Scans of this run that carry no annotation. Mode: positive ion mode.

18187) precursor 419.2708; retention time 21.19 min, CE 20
strong (>30%): 419.2701
medium (5-30%): 55.0226 91.0521 135.1165 155.0069 184.0703 215.0497 325.0637 335.1638 361.1773

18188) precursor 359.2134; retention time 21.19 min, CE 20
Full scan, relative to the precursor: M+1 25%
strong (>30%): 61.0382 113.9746 155.8568 176.8872 186.9825 200.8632 201.8620 300.9167 313.8982 359.2160

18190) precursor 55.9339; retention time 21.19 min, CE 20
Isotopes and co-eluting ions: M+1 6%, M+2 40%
strong (>30%): 55.9329
weak (<5%): 45.6333

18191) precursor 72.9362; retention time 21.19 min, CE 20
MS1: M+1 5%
strong (>30%): 55.9325 72.9372
medium (5-30%): 41.0228 42.0377 49.9524 66.3890 70.0206

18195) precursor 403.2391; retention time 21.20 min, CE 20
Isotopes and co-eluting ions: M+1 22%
strong (>30%): 254.8285 403.2425
medium (5-30%): 45.0341 51.9538 63.0787 93.0683 210.9216 218.8667 279.0276 280.8788

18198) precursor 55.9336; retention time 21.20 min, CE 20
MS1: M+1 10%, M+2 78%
strong (>30%): 55.9337
weak (<5%): 42.6596 47.0111 53.1364

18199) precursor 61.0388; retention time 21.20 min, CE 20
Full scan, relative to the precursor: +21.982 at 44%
strong (>30%): 57.0770

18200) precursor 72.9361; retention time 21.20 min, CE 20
strong (>30%): 55.9336
medium (5-30%): 46.1593 56.1052 60.5615

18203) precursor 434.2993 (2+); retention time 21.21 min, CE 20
strong (>30%): 85.1015 113.8895 183.0828 220.1685 334.7994 385.3557 425.7920 425.8161 426.2928 506.3549

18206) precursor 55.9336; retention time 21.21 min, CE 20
strong (>30%): 55.9335
weak (<5%): 56.4152

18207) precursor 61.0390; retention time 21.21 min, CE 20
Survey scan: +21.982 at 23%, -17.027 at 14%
strong (>30%): 43.9836
medium (5-30%): 50.1303

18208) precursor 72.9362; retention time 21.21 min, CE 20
strong (>30%): 55.9340
medium (5-30%): 44.0170 46.7270 50.3118 56.2270 57.9331

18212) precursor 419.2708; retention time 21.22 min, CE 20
strong (>30%): 41.0381 361.1800 419.2713
medium (5-30%): 81.0686 114.9583 185.0735 196.0180 235.0355 307.1317 358.2074

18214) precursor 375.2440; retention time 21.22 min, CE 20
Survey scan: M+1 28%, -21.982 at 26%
strong (>30%): 375.2455
medium (5-30%): 116.9757 132.9661 186.8857 267.9365 275.1809 300.8596 306.9168 312.0159
weak (<5%): 224.8957

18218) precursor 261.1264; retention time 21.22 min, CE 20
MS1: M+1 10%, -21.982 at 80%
strong (>30%): 43.0536 55.9344 117.9338 135.9442 261.1288
medium (5-30%): 112.9651 131.9852 159.9726 192.9919 222.9081

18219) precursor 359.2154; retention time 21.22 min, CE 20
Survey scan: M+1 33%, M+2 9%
strong (>30%): 51.0245 54.9379 57.9340 137.9815 176.0025 184.8582 210.9292 225.8678 275.9506 359.2115

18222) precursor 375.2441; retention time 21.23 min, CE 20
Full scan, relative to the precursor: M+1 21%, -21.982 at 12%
strong (>30%): 375.2446
weak (<5%): 110.9501 156.9574 169.9864 172.8592 184.8704 306.8974 319.8456 331.1532 335.0006

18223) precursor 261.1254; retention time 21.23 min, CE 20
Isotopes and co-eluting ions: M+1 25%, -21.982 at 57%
strong (>30%): 51.9391 56.9415 130.9781 153.9553 250.9167 261.1254
medium (5-30%): 147.0128 159.9655 197.7895

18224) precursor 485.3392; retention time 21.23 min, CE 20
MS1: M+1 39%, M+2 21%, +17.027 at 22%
strong (>30%): 43.0527 89.0614 107.0850 204.8402 226.9364 277.8020 292.2350 330.3959 366.8459 378.8521

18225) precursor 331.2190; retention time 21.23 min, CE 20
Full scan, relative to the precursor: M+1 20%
strong (>30%): 41.0368 44.0120 57.0676 115.9787 116.9953 221.9672 270.8885 273.9158 283.0880 331.2185

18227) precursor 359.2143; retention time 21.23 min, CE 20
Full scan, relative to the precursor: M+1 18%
strong (>30%): 45.0331 124.9984 179.9106 204.8490 211.8484 226.8934 260.9086 274.8003 359.2124
medium (5-30%): 41.9806

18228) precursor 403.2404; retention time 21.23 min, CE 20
strong (>30%): 113.9712 242.9076 403.2391
medium (5-30%): 124.9985 146.9466 153.9767 205.9787 287.1956 303.1037 362.8775

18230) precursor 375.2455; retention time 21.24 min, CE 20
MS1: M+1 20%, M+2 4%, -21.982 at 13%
strong (>30%): 375.2453
medium (5-30%): 57.0713 107.0107 109.0984 206.8632 219.8769
weak (<5%): 128.9618 139.8618 336.8697 359.0672

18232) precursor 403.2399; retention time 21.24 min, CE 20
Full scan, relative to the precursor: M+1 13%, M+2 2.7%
strong (>30%): 117.9540 177.0859 192.9759 194.8517 206.8503 274.9467 278.9217 305.3251 403.2404
medium (5-30%): 214.9890

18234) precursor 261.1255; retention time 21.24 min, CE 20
strong (>30%): 55.9343 56.9408 64.9067 69.0692 116.9970 169.9029 173.9706 184.9865 208.8802 218.9927

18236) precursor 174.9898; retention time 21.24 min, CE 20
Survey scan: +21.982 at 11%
strong (>30%): 78.9965
medium (5-30%): 43.7921 47.3219 58.1843 90.3623 90.6554 96.8716 100.0358 108.6655 129.4553

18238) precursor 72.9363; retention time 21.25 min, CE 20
strong (>30%): 55.9339
medium (5-30%): 72.9342

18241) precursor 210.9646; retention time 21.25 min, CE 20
strong (>30%): 51.0223 61.0382 71.9523 114.9573 152.8987
medium (5-30%): 42.0703 108.0323 130.1321 208.0156

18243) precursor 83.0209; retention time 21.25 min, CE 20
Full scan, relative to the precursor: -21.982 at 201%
strong (>30%): 51.9391 53.9381
medium (5-30%): 66.9640 80.9713

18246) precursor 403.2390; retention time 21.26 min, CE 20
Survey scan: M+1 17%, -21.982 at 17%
strong (>30%): 235.9091 295.8585 346.1823 403.2379
medium (5-30%): 123.0414 280.8685 288.9426 335.8127 365.7729 372.1454

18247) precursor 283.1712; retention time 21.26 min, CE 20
strong (>30%): 45.0327 46.0365
medium (5-30%): 43.0537 45.0399 55.0167 59.1653 100.0894 132.9837 158.1513 240.9527

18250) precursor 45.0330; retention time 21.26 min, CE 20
strong (>30%): 43.0238

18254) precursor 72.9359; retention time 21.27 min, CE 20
strong (>30%): 55.9337
medium (5-30%): 45.0314 55.9546 72.9365
weak (<5%): 55.9710

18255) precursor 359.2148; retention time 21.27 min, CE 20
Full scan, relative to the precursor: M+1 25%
strong (>30%): 51.9381 61.0381 112.9891 169.8613 172.8595 176.9916 318.8818 359.2147
medium (5-30%): 114.0354 170.8667

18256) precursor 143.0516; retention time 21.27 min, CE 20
strong (>30%): 55.9334 56.9408 102.0581 138.9399

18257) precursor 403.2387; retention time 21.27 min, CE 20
strong (>30%): 403.2392
medium (5-30%): 146.9714 182.9968 212.9662 218.8893 229.8644 249.8853 281.8091 302.1961 302.8636

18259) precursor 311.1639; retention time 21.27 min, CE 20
strong (>30%): 45.0331 145.9644 149.0262 216.9524 294.2837
medium (5-30%): 44.0126 176.9294 205.0656 212.2354 254.1871

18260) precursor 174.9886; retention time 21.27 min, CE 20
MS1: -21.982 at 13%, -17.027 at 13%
strong (>30%): 44.9964 46.0419 55.9332 71.9539 151.8699 157.1249

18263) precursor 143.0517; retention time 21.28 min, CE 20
strong (>30%): 55.9357 56.9442
medium (5-30%): 115.9974 128.9550

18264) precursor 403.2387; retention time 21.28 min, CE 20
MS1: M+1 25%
strong (>30%): 84.9335 163.0107 346.7498 403.2398
medium (5-30%): 87.0966 145.0471 162.8297 172.8577 232.7888 266.8160

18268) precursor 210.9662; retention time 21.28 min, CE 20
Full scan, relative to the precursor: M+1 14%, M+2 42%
strong (>30%): 45.0314 49.9447 96.0784 142.9613 150.9319 167.9928
medium (5-30%): 72.1007 90.0518 91.8987 132.9224

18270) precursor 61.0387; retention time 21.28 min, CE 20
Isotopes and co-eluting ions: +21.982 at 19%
strong (>30%): 43.9828
medium (5-30%): 41.6148

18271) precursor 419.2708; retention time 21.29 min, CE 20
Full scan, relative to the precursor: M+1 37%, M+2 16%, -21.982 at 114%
strong (>30%): 112.8968 146.9862 160.9605 240.0480 256.8947 315.9780 326.3914 335.1643 419.2691
medium (5-30%): 357.2051

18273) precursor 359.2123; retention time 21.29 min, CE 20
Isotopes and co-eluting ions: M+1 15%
strong (>30%): 57.0688 61.0385 111.9516 139.8622 155.8551 156.8633 205.9604 208.8798 235.9912 288.8897

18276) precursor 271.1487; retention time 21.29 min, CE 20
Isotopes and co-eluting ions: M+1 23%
strong (>30%): 45.0324 132.9222 168.9434 201.9419 210.9406 212.9639 212.9864 228.9560 230.2484 254.2441

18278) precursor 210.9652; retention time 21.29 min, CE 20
strong (>30%): 44.0118 67.0516 70.0616 70.0704 73.0281 90.9013 131.9849 132.9220 155.1571 206.9315

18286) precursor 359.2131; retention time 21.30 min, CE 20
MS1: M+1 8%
strong (>30%): 62.0590 67.0524 191.8515 202.8695 260.9131 274.8343 297.2745 304.7949 337.9755 359.2132

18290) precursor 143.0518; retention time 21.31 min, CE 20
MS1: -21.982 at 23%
strong (>30%): 70.0652
medium (5-30%): 64.0838 130.0174 133.1146

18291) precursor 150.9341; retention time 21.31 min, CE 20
strong (>30%): 54.9376 90.8994
medium (5-30%): 50.1236 51.6619 53.7822 54.3578 58.2155 61.1857 74.5854 81.1609

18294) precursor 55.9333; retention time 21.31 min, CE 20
strong (>30%): 55.9336

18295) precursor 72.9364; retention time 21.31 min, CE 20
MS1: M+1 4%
strong (>30%): 55.9337
medium (5-30%): 40.9826 46.4866 62.9651 72.9356

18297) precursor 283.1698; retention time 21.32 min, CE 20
strong (>30%): 42.4471 43.0534 45.0330 69.0684 172.8639 213.8889
medium (5-30%): 44.9564 55.0543 101.9471 179.9902

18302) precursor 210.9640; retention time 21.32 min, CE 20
strong (>30%): 70.9550 90.9024 107.9275 168.9437 193.0240
medium (5-30%): 40.4550 44.0131 49.9437 134.9190 150.9319

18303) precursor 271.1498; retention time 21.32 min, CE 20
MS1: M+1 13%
strong (>30%): 51.9392 149.9359 168.9436 210.9642 224.8765 228.9536 254.2402
medium (5-30%): 195.9238 229.8884 252.8405

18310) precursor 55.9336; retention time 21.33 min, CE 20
strong (>30%): 55.9334
weak (<5%): 40.1656 46.6668

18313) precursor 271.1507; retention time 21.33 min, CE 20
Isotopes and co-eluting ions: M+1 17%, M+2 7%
strong (>30%): 61.0384 71.0476 73.0272 73.9512 80.0782 90.9007 152.9294 168.9451 192.9078 243.8931

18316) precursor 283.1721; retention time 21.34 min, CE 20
strong (>30%): 45.0329
medium (5-30%): 41.0379 57.0690 58.0356 69.0323 73.0273 84.0871 139.1162 199.9932 266.7830

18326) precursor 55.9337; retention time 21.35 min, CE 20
strong (>30%): 55.9341
medium (5-30%): 53.9392
weak (<5%): 42.1356 44.9900

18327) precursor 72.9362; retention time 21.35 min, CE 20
strong (>30%): 55.9335 72.9361
medium (5-30%): 49.7039

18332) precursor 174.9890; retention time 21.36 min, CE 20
strong (>30%): 55.9336 100.9419
medium (5-30%): 41.4538 43.3791 45.2350 52.0626 52.7270 74.3656 83.3562 97.3766

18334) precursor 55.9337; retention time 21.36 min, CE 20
strong (>30%): 55.9335
weak (<5%): 44.9647

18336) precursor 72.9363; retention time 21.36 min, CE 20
strong (>30%): 55.9333
medium (5-30%): 56.5865
weak (<5%): 45.1927 48.2520 58.2706 59.0724

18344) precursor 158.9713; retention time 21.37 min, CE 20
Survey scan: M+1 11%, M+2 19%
strong (>30%): 56.9420
medium (5-30%): 49.9080 54.9370 55.9344 72.9362 80.9374 119.0336 126.8966

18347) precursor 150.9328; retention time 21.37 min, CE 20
strong (>30%): 55.9312 71.9593 72.9010 99.0604 108.0241 137.0640 144.0399

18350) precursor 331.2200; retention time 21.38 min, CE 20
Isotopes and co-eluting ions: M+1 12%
strong (>30%): 71.0949 167.9194 331.2184
medium (5-30%): 85.0984 124.8753 151.9221 198.9232 201.9204 209.9401 228.0861

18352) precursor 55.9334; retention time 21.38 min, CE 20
strong (>30%): 55.9336
weak (<5%): 47.0369 53.8676

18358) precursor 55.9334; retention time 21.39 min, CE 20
strong (>30%): 55.9332
weak (<5%): 41.6230

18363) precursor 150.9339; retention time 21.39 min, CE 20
strong (>30%): 43.6321 52.0626 54.7804 69.3070 88.8938 94.3466 118.5779 123.4255 147.7914

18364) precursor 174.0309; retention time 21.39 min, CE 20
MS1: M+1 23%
strong (>30%): 71.9509
medium (5-30%): 122.0569 132.1480 145.1739

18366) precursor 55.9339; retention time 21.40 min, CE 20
strong (>30%): 55.9336
weak (<5%): 40.5851 43.9170 44.7353 48.3907

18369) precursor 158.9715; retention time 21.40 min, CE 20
strong (>30%): 55.9329 55.9408 56.9418 59.0460 70.9572 72.9329
medium (5-30%): 41.3496 49.7039 49.7194 50.5854

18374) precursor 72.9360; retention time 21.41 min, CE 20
strong (>30%): 55.9341 72.9361
medium (5-30%): 44.9919 56.9337 57.9341

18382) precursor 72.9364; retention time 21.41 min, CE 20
strong (>30%): 55.9330 72.9359
medium (5-30%): 41.8972 47.2765 65.9160

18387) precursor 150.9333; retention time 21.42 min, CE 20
strong (>30%): 64.9538
medium (5-30%): 43.7609 48.7774 53.8030 60.3745 82.3219 86.5255 93.7507 122.9092 136.0501

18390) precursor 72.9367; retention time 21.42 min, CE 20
strong (>30%): 55.9332
medium (5-30%): 72.9355

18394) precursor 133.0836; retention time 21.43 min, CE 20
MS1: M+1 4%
strong (>30%): 70.1048 71.9673 78.2480 89.2868 94.8526 100.3379

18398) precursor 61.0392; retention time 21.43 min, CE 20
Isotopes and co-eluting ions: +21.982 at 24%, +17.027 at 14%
strong (>30%): 43.9825

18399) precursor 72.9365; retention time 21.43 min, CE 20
strong (>30%): 55.9339
weak (<5%): 40.3271 46.4609 48.8104 57.4076 59.0579

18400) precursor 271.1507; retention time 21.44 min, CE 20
strong (>30%): 45.0332 58.0715 70.9418 79.0535 83.0196 100.9673 114.9590 168.9418 254.2405 255.2478

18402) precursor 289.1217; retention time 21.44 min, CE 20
strong (>30%): 53.9366 98.9084 121.9496 128.9803 180.9349 198.9677 217.0007 289.1217
medium (5-30%): 95.8702 124.9599

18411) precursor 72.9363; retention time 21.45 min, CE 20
strong (>30%): 55.9330
medium (5-30%): 40.4530 42.5693 43.9920 49.0236 53.7546 58.8383

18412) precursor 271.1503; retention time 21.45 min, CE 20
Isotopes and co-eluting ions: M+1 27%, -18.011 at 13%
strong (>30%): 43.0299 107.9248 117.0114 150.9347 152.9307 166.9313 170.9454 173.9914 210.9648 211.9716

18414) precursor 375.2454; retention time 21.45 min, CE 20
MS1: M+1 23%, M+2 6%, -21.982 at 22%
strong (>30%): 375.2436
medium (5-30%): 98.9835 164.9166 183.8509 188.8537 230.9390 258.8562
weak (<5%): 41.9338 236.8904 316.2441

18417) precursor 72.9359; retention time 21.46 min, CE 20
strong (>30%): 55.9341 72.9357
medium (5-30%): 53.5588 66.9280

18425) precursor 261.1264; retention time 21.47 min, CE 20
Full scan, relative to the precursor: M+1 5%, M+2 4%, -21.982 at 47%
strong (>30%): 55.9322 130.9780 145.9893 159.9630 160.9502 172.0154 178.9984 200.8535 250.8768 261.1290

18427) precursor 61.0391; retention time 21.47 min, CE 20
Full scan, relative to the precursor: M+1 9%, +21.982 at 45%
strong (>30%): 43.9824
medium (5-30%): 41.8097 47.7359 49.4317

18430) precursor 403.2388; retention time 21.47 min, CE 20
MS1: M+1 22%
strong (>30%): 55.9323 403.2419
medium (5-30%): 78.1105 137.8730 141.9944 146.9713 195.7922 219.0662 247.8215 376.0277

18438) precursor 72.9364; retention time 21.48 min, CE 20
strong (>30%): 55.9337
medium (5-30%): 72.9378

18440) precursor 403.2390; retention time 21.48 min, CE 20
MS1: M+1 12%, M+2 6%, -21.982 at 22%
strong (>30%): 132.9913 215.8870 403.2383
medium (5-30%): 42.0306 115.9771 259.8706 285.8761 294.8033 305.1156 312.2963

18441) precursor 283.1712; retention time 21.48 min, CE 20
strong (>30%): 42.0114 45.0332 53.0369 55.0531 71.0847 95.0825 122.9808 190.9808 225.1075 233.4507

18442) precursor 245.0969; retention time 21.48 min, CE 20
strong (>30%): 58.0654 90.9021 214.9408
medium (5-30%): 46.0163 117.8601 127.1657 129.1729 145.1114 157.9456 174.0021

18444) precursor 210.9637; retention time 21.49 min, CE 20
strong (>30%): 43.9829 55.9334 115.9554 150.9378 168.9454 186.9536
medium (5-30%): 48.8917 57.7344 59.5651 77.5876

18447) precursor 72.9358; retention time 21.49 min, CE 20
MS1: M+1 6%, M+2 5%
strong (>30%): 55.9333
medium (5-30%): 57.9338 72.9350

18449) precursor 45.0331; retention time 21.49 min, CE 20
strong (>30%): 43.9253 44.2781 44.8405

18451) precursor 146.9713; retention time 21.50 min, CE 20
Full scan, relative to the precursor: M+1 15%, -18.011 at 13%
strong (>30%): 43.0597 55.9348 60.9863
medium (5-30%): 95.0901

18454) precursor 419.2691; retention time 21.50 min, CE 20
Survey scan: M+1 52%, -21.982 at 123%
strong (>30%): 419.2718
medium (5-30%): 161.8586 173.8525 214.9849 328.7837 340.9154 358.8684 359.2147 359.8541 378.1702

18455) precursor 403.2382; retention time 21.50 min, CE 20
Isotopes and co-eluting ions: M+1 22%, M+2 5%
strong (>30%): 403.2368
medium (5-30%): 100.9668 101.9468 257.8182 278.8912 306.3771
weak (<5%): 120.9101 134.9962 155.1766 161.1817

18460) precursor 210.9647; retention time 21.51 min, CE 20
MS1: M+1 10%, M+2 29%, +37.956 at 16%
strong (>30%): 44.0117 53.0021 55.9334 90.9024 150.9339 166.9294 167.9931
medium (5-30%): 72.0313 118.0582 131.9060

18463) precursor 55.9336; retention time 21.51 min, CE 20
strong (>30%): 55.9334
weak (<5%): 40.1626 44.2258

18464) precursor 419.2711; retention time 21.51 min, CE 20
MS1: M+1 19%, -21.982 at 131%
strong (>30%): 419.2706
medium (5-30%): 114.9456 152.9298 190.8831 230.9672 272.8889 287.9401 303.8570 335.0662 347.8392

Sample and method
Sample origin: Homo sapiens
Acquired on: Bruker TIMS tof MS
Preparation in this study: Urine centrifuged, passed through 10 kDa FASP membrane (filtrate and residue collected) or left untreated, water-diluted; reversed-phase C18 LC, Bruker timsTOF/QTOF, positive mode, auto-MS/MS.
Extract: FASP filtrate
Material: urine
Sample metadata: sample source: Urine; chromatography: Reversed phase; Bruker Intensity Solo 1.8 C18-2 (2.1 × 100 mm 1.8 μm 90 Å)
Dataset: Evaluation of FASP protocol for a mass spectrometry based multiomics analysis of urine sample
